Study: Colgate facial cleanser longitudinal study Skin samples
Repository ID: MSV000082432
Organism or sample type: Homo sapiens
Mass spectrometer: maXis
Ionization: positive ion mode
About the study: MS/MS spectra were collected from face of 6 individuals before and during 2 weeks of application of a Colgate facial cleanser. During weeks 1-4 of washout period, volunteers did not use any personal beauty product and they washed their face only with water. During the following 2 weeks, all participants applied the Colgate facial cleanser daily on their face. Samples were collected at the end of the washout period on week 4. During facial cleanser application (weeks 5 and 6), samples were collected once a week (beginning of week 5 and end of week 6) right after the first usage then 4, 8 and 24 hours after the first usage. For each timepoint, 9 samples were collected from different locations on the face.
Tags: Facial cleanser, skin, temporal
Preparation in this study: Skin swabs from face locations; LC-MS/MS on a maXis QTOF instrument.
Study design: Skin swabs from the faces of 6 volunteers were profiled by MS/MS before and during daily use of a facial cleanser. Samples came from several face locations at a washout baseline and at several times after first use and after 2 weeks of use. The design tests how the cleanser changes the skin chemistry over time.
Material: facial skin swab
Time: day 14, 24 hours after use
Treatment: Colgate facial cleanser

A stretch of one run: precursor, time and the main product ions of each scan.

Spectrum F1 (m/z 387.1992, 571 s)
125.059 | 275,
126.064 | 271,
176.998 | 267,
181.194 | 179,
191.113 | 247,
225.041 | 215,
255.130 | 159,
283.142 | 211,
322.309 | 100,
327.085 | 147,
339.338 | 143,
341.198 | 259,
385.242 | 310,
385.294 | 601,
387.198 | 999

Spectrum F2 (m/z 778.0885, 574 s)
101.095 | 88,
115.109 | 119,
175.135 | 107,
183.207 | 83,
227.173 | 94,
249.148 | 93,
269.944 | 98,
277.207 | 94,
281.239 | 137,
429.940 | 164,
436.938 | 84,
449.962 | 141,
561.981 | 174,
693.989 | 999,
695.008 | 136,
736.045 | 300,
774.582 | 82,
778.083 | 478

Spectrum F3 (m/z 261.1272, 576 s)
159.073 | 126,
160.084 | 279,
261.127 | 999

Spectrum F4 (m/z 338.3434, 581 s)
111.078 | 213,
123.078 | 138,
142.120 | 102,
153.059 | 160,
163.152 | 302,
179.174 | 62,
185.079 | 164,
215.122 | 284,
241.077 | 222,
277.230 | 195,
279.234 | 422,
322.875 | 93,
338.339 | 999

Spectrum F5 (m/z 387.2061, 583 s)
121.101 | 641,
123.073 | 330,
209.161 | 504,
231.015 | 293,
247.045 | 495,
269.180 | 183,
276.270 | 376,
283.118 | 366,
369.180 | 211,
385.188 | 559,
385.249 | 999,
385.280 | 770,
385.357 | 376

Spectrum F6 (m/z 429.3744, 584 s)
123.086 | 119,
163.112 | 217,
165.092 | 999,
177.124 | 90,
179.042 | 104,
187.106 | 138,
190.163 | 150,
201.120 | 81,
219.133 | 238,
229.158 | 94,
233.149 | 129,
265.181 | 83,
317.071 | 100,
325.163 | 111,
359.031 | 144,
373.074 | 102,
411.226 | 88,
427.302 | 100

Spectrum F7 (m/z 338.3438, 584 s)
83.089 | 719,
107.087 | 585,
109.103 | 987,
124.085 | 548,
131.083 | 670,
185.170 | 633,
195.207 | 572,
198.195 | 353,
203.086 | 524,
234.133 | 414,
245.165 | 865,
277.062 | 305,
277.189 | 999,
285.219 | 840,
291.183 | 670,
301.183 | 511,
321.251 | 536,
322.317 | 426

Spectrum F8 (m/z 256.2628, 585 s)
179.059 | 219,
212.217 | 163,
256.260 | 999

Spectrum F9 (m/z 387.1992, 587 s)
129.051 | 69,
255.124 | 145,
269.109 | 259,
293.212 | 164,
309.239 | 46,
322.322 | 366,
342.197 | 294,
385.255 | 198,
387.204 | 999

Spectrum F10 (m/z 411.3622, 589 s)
95.084 | 176,
101.055 | 232,
115.064 | 236,
127.111 | 305,
159.116 | 219,
168.829 | 53,
212.152 | 199,
257.039 | 153,
281.131 | 156,
294.223 | 216,
307.151 | 206,
333.165 | 179,
391.254 | 113,
409.085 | 43,
409.184 | 375,
411.368 | 999

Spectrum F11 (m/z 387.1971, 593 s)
83.058 | 94,
97.064 | 218,
223.064 | 91,
256.238 | 87,
289.129 | 159,
311.219 | 67,
321.316 | 122,
327.080 | 118,
330.395 | 39,
340.178 | 111,
344.125 | 102,
385.180 | 170,
385.257 | 259,
385.292 | 107,
387.202 | 999

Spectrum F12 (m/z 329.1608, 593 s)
164.053 | 519,
173.119 | 999,
189.125 | 933,
211.137 | 600,
244.006 | 546,
263.889 | 600,
267.170 | 440,
269.195 | 826,
327.250 | 506

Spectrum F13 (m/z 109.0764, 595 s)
98.952 | 424,
109.077 | 999

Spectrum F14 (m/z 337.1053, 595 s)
158.966 | 118,
167.108 | 141,
196.989 | 103,
198.006 | 172,
211.105 | 129,
239.017 | 100,
255.033 | 166,
260.048 | 155,
268.845 | 201,
294.054 | 192,
295.077 | 103,
320.180 | 66,
335.306 | 118,
337.109 | 999

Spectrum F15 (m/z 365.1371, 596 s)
90.976 | 122,
158.970 | 244,
184.891 | 91,
196.985 | 109,
226.953 | 999,
227.041 | 119,
233.034 | 116,
244.059 | 99,
268.060 | 900,
285.955 | 96,
309.089 | 482,
325.215 | 175,
326.113 | 122,
327.093 | 121,
350.117 | 170,
363.034 | 119,
363.207 | 140,
365.138 | 122

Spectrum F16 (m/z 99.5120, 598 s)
88.004 | 407,
88.025 | 93,
92.951 | 243,
97.011 | 999

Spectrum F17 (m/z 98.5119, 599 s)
77.924 | 202,
77.996 | 438,
87.003 | 999,
88.002 | 199,
89.014 | 58,
92.947 | 132,
96.010 | 159,
97.006 | 303
